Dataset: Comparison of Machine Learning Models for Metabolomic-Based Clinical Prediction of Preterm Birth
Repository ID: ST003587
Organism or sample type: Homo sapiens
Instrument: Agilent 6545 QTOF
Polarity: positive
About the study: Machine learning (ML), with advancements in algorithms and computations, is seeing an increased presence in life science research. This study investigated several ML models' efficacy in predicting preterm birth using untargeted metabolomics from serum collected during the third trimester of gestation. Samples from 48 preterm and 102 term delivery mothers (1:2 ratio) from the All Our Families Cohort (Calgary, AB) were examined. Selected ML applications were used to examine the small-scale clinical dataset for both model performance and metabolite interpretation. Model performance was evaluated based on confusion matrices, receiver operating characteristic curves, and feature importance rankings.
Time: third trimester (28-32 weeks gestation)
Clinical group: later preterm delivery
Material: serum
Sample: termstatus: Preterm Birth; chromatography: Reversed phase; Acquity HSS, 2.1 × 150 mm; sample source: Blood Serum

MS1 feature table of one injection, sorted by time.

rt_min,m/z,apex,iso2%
1.01,291.104,9.7e2,-
1.01,224.089,7.4e2,-
1.01,261.094,6.9e2,-
1.01,262.128,6.8e2,-
1.01,196.096,4.8e2,-
1.02,136.075,7.5e2,-
1.02,282.118,6.3e2,-
1.02,269.185,4.5e2,-
1.02,168.064,4.4e2,-
1.03,182.081,2.9e3,-
1.03,133.079,1.1e3,-
1.03,204.124,4.7e2,-
1.03,158.092,4.7e2,-
1.03,260.113,1.0e3,-
1.03,129.066,6.5e2,-
1.04,263.109,2.0e3,-
1.04,216.098,1.2e3,-
1.04,133.031,8.6e2,-
1.04,142.047,6.6e2,-
1.04,126.055,6.6e2,-
1.04,102.055,4.8e2,-
1.04,209.090,4.5e2,-
1.04,148.097,1.9e3,-
1.04,205.048,1.9e3,-
1.04,70.064,9.7e2,-
1.04,217.068,9.2e2,-
1.04,187.109,7.1e2,-
1.04,134.026,6.7e2,-
1.04,284.169,5.8e2,-
1.04,247.078,5.6e2,-
1.04,205.067,5.2e2,-
1.04,184.058,5.1e2,-
1.04,232.117,4.4e2,-
1.05,137.046,2.7e3,-
1.05,198.074,2.0e3,-
1.05,213.123,1.3e3,-
1.05,188.128,1.2e3,-
1.05,152.031,1.0e3,-
1.05,128.070,6.9e2,-
1.05,174.014,6.6e2,-
1.05,159.028,2.5e3,-
1.05,202.108,1.5e3,-
1.05,231.084,1.4e3,-
1.05,240.084,8.1e2,-
1.05,159.063,5.3e2,-
1.05,176.093,4.8e2,-
1.06,245.099,2.8e3,-
1.06,218.102,2.0e3,-
1.06,190.108,8.2e2,-
1.06,188.092,7.9e2,-
1.06,220.118,7.6e2,-
1.06,217.119,7.3e2,-
1.06,187.057,3.2e3,-
1.07,127.047,1.9e3,-
1.07,173.078,1.2e3,-
1.07,192.087,9.9e2,-
1.07,90.091,7.2e2,-
1.07,104.071,4.6e2,-
1.07,140.032,8.6e2,-
1.07,146.081,5.5e2,-
1.10,156.138,8.8e2,-
1.11,143.031,5.3e2,-
1.11,100.075,4.8e2,-
1.11,175.048,4.8e2,-
1.13,154.047,1.8e3,-
1.13,98.984,9.8e2,-
1.13,202.060,5.8e2,-
1.14,213.036,1.2e3,-
1.14,223.049,1.1e3,-
1.14,182.951,1.1e3,-
1.14,224.936,5.1e2,-
1.15,229.067,2.0e3,-
1.15,104.039,1.3e3,-
1.15,194.556,6.3e2,-
1.15,184.948,5.0e2,-
1.16,131.929,1.2e3,-
1.16,238.013,2.6e3,-
1.16,209.059,2.5e3,-
1.16,156.036,1.6e3,-
1.17,120.014,8.5e2,-
1.17,94.017,9.2e2,-
1.17,77.513,4.9e2,-
1.18,215.069,2.1e3,-
1.18,239.018,4.4e2,-
1.19,158.046,1.6e3,-
1.19,114.025,1.4e3,-
1.19,188.000,1.1e3,-
1.20,113.031,1.2e3,-
1.20,191.971,6.6e2,-
1.20,157.083,4.8e2,-
1.20,94.504,2.9e3,-
1.20,136.048,1.7e3,-
1.20,191.052,1.1e3,-
1.20,85.498,1.1e3,-
1.20,81.009,1.0e3,-
1.20,112.990,9.8e2,-
1.20,68.993,5.3e2,-
1.20,137.019,4.4e2,-
1.21,192.979,2.8e3,-
1.21,75.010,1.6e3,-
1.21,286.044,7.7e2,-
1.21,146.973,7.2e2,-
1.21,161.029,4.5e2,-
1.21,193.997,8.7e2,-
1.21,158.963,7.5e2,-
1.22,66.004,2.5e3,-
1.22,89.507,2.3e3,-
1.22,72.937,5.8e2,-
1.22,149.046,2.0e3,-
1.22,251.044,6.6e2,-
1.22,205.047,6.4e2,-
1.23,325.111,1.4e3,-
1.23,313.080,1.3e3,-
1.23,111.020,4.5e2,-
1.23,167.091,1.3e3,-
1.23,196.042,1.3e3,-
1.23,214.068,1.3e3,-
1.23,391.076,1.0e3,-
1.23,219.084,8.0e2,-
1.23,204.159,6.7e2,-
1.23,208.068,6.6e2,-
1.23,205.067,5.3e2,-
1.23,333.046,4.6e2,-
1.24,186.112,1.8e3,-
1.24,216.097,1.7e3,-
1.24,284.169,1.6e3,-
1.24,203.139,1.1e3,-
1.24,176.549,8.9e2,-
1.24,146.117,7.9e2,-
1.24,146.092,7.3e2,-
1.24,130.526,6.1e2,-
1.24,373.065,5.3e2,-
1.24,200.127,4.6e2,-
1.25,199.112,2.2e3,-
1.25,104.053,2.1e3,-
1.25,218.104,1.5e3,-
1.25,254.124,1.4e3,-
1.25,152.031,1.2e3,-
1.25,328.222,1.2e3,-
1.25,148.097,1.2e3,-
1.25,152.069,1.2e3,-
1.25,134.117,8.4e2,-
1.25,260.112,8.3e2,-
1.25,210.112,8.0e2,-
1.25,318.079,7.7e2,-
1.25,267.058,7.2e2,-
1.25,174.080,7.0e2,-
1.25,348.164,6.8e2,-
1.25,191.019,6.7e2,-
1.25,216.122,6.3e2,-
1.25,266.158,5.9e2,-
1.25,114.055,5.7e2,-
1.25,126.066,5.2e2,-
1.25,162.076,5.0e2,-
1.25,315.189,4.7e2,-
1.25,326.121,4.6e2,-
1.25,170.082,4.4e2,-
1.25,220.117,3.0e3,-
1.25,147.043,2.9e3,-
1.25,208.154,2.8e3,-
1.25,91.054,2.7e3,-
1.25,188.128,2.5e3,-
1.25,269.087,2.1e3,-
1.25,184.097,2.0e3,-
1.25,218.174,1.7e3,-
1.25,153.065,1.6e3,-
1.25,176.091,1.6e3,-
1.25,298.183,1.4e3,-
1.25,217.067,1.2e3,-
1.25,110.059,9.2e2,-
1.25,326.243,7.9e2,-
1.25,244.126,7.6e2,-
1.25,286.095,7.3e2,-
1.25,259.128,7.1e2,-
1.25,174.993,6.8e2,-
1.25,100.075,6.6e2,-
1.25,187.108,6.3e2,-
1.25,204.123,6.3e2,-
1.25,154.085,5.9e2,-
1.25,227.139,5.6e2,-
1.25,293.170,5.6e2,-
1.25,172.169,5.5e2,-
1.25,293.242,5.3e2,-
1.25,230.112,5.2e2,-
1.25,227.175,4.8e2,-
1.25,190.052,4.8e2,-
1.25,219.098,4.7e2,-
1.25,214.142,4.6e2,-
1.25,234.169,4.5e2,-
1.25,439.329,4.5e2,-
1.26,186.149,3.0e3,-
1.26,175.108,3.0e3,-
1.26,198.112,2.7e3,-
1.26,95.049,2.7e3,-
1.26,268.140,2.6e3,-
1.26,102.091,2.5e3,-
1.26,174.115,2.3e3,-
1.26,199.110,2.1e3,-
1.26,311.195,1.8e3,-
1.26,269.185,1.7e3,-
1.26,190.107,1.6e3,-
1.26,302.120,1.4e3,-
1.26,125.071,1.3e3,-
1.26,200.164,1.2e3,-
1.26,395.302,1.1e3,-
1.26,215.138,1.1e3,-
1.26,337.145,1.1e3,-
1.26,124.076,1.1e3,-
1.26,146.081,9.9e2,-
1.26,149.080,9.2e2,-
1.26,299.194,9.2e2,-
1.26,204.063,9.0e2,-
1.26,139.075,7.8e2,-
1.26,172.132,7.8e2,-
1.26,232.118,7.6e2,-
1.26,273.144,6.9e2,-
1.26,89.070,6.9e2,-
1.26,212.128,5.4e2,-
1.26,56.049,5.1e2,-
1.26,170.118,4.9e2,-
1.26,188.092,4.8e2,-
1.26,228.123,4.7e2,-
1.26,303.030,4.4e2,-
1.26,175.152,4.3e2,-
1.26,215.175,2.8e3,-
1.26,143.117,2.6e3,-
1.26,291.069,2.3e3,-
1.26,299.029,1.6e3,-
1.26,344.132,1.3e3,-
1.26,236.999,1.1e3,-
1.26,128.070,9.7e2,-
1.26,160.107,9.6e2,-
1.26,138.091,9.5e2,-
1.26,247.078,9.4e2,-
1.26,307.185,8.9e2,-
1.26,84.044,8.2e2,-
1.26,198.148,7.3e2,-
1.26,185.164,7.0e2,-
1.26,226.107,6.8e2,-
1.26,200.101,6.7e2,-
1.26,124.086,5.8e2,-
1.26,157.097,5.4e2,-
1.26,214.108,5.2e2,-
1.26,225.159,5.1e2,-
1.26,224.089,5.0e2,-
1.26,152.107,4.9e2,-
1.26,264.112,4.7e2,-
1.26,179.118,4.5e2,-
1.26,287.195,4.5e2,-
1.27,241.154,2.2e3,-
1.27,316.136,1.2e3,-
1.27,260.043,6.1e2,-
1.27,246.206,5.5e2,-
1.27,323.028,4.5e2,-
1.27,273.093,4.4e2,-
1.27,140.040,1.8e3,-
1.27,196.096,8.9e2,-
1.27,209.089,7.9e2,-
1.27,233.099,7.7e2,-
1.27,184.057,6.0e2,-
1.27,233.032,5.5e2,-
1.27,305.120,5.0e2,-
1.27,365.141,4.9e2,-
1.28,295.066,1.8e3,-
1.28,124.508,4.5e2,-
1.28,240.083,1.2e3,-
1.28,213.036,5.9e2,-
1.28,226.068,4.4e2,-
1.30,221.033,2.4e3,-
1.30,224.127,8.9e2,-
1.30,327.190,7.3e2,-
1.30,174.016,5.1e2,-
1.30,240.122,4.4e2,-
1.30,172.040,9.4e2,-
1.30,235.997,5.3e2,-
1.31,231.084,2.8e3,-
1.31,143.032,9.0e2,-
1.31,160.030,5.5e2,-
1.32,244.994,3.3e3,-
1.32,337.041,2.5e3,-
1.32,260.966,5.6e2,-
1.32,162.018,5.5e2,-
1.32,95.025,4.6e2,-
1.33,312.110,1.2e3,-
1.33,357.007,6.4e2,-
1.33,228.083,1.1e3,-
1.33,201.073,7.4e2,-
1.33,81.009,5.2e2,-
1.34,320.157,2.4e3,-
1.34,217.103,9.8e2,-
1.34,243.083,5.8e2,-
1.35,215.053,2.7e3,-
1.35,107.523,6.0e2,-
1.35,146.974,5.2e2,-
1.35,211.068,4.9e2,-
1.36,199.058,1.8e3,-
1.36,238.013,9.4e2,-
1.36,379.051,6.7e2,-
1.37,131.001,1.9e3,-
1.37,311.064,8.2e2,-
1.37,133.535,6.0e2,-
1.37,114.025,6.0e2,-
1.37,94.504,1.9e3,-
1.37,188.000,1.2e3,-
1.37,219.017,9.3e2,-
1.38,117.054,1.5e3,-
1.38,215.089,1.2e3,-
1.39,112.530,1.5e3,-
1.40,209.059,1.1e3,-
1.41,269.054,2.6e3,-
1.41,192.979,2.1e3,-
1.41,85.498,6.7e2,-
1.41,104.039,6.3e2,-
1.42,75.010,1.9e3,-
1.43,259.025,7.8e2,-
1.44,203.053,1.4e3,-
1.44,249.028,1.3e3,-
1.46,90.091,4.7e2,-
1.47,162.998,8.4e2,-
1.48,176.029,6.1e2,-
1.49,154.084,1.2e3,-
1.49,213.092,7.0e2,-
1.50,250.105,5.2e2,-
1.51,216.054,6.3e2,-
1.51,393.189,4.7e2,-
1.51,354.142,7.4e2,-
1.52,176.066,3.1e3,-
1.52,262.095,1.2e3,-
1.53,134.107,2.6e3,-
1.53,232.026,5.1e2,-
1.53,190.108,4.9e2,-
1.53,235.048,5.6e2,-
1.53,327.095,5.2e2,-
1.55,100.075,4.8e2,-
1.56,163.047,8.7e2,-
1.56,155.029,6.2e2,-
1.56,262.060,5.7e2,-
1.56,130.159,4.6e2,-
1.57,86.060,1.6e3,-
1.57,155.081,3.3e3,-
1.57,128.070,1.6e3,-
1.57,170.012,5.7e2,-
1.58,251.136,7.9e2,-
1.58,109.075,7.9e2,-
1.58,108.530,7.6e2,-
1.58,191.972,7.5e2,-
1.59,182.080,2.9e3,-
1.59,98.060,1.3e3,-
1.59,83.020,5.9e2,-
1.60,138.053,2.6e3,-
1.60,247.105,4.7e2,-
1.60,204.011,6.1e2,-
1.62,198.989,6.3e2,-
1.62,87.019,5.7e2,-
1.63,153.065,2.8e3,-
1.64,186.055,6.6e2,-
1.65,286.044,5.9e2,-
1.65,193.997,1.3e3,-
1.65,275.074,8.5e2,-
1.65,204.123,7.5e2,-
1.66,150.052,2.6e3,-
1.67,289.089,1.7e3,-
1.67,137.045,7.2e2,-
1.68,137.019,6.7e2,-
1.68,229.087,6.6e2,-
1.68,66.004,3.0e3,-
1.68,178.010,5.2e2,-
1.69,72.937,8.3e2,-
1.70,116.070,2.9e3,-
1.70,237.034,1.2e3,-
1.70,146.118,7.3e2,-
1.70,165.063,7.3e2,-
1.71,175.060,2.4e3,-
1.71,162.036,1.5e3,-
1.71,323.064,7.2e2,-
1.71,88.076,7.2e2,-
1.71,116.013,6.3e2,-
1.72,198.148,9.2e2,-
1.73,102.001,5.7e2,-
1.75,179.079,8.4e2,-
1.75,166.047,4.9e2,-
1.76,197.078,6.6e2,-
1.77,133.051,8.0e2,-
1.77,314.120,7.2e2,-
1.77,214.077,4.3e2,-
1.78,327.095,5.1e2,-
1.78,261.094,7.3e2,-
1.79,155.068,2.3e3,-
1.79,215.089,1.0e3,-
1.79,190.107,7.7e2,-
1.79,109.023,7.0e2,-
1.79,124.990,5.7e2,-
1.79,247.112,5.3e2,-
1.79,303.036,5.2e2,-
1.79,275.109,7.2e2,-
1.79,69.515,6.7e2,-
1.79,118.943,4.8e2,-
1.80,235.048,2.8e3,-
1.80,143.001,7.4e2,-
1.80,150.022,4.8e2,-
